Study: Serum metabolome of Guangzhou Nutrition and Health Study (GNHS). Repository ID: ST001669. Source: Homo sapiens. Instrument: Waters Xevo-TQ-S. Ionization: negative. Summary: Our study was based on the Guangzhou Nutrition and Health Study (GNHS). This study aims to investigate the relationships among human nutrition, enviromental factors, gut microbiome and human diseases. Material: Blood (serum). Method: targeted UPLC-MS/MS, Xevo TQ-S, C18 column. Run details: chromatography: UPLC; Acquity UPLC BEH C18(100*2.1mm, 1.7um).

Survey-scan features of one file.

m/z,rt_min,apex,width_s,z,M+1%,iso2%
359.100,6.44,5.1e5,3,-,-,-
359.100,6.83,5.9e3,1,-,-,-
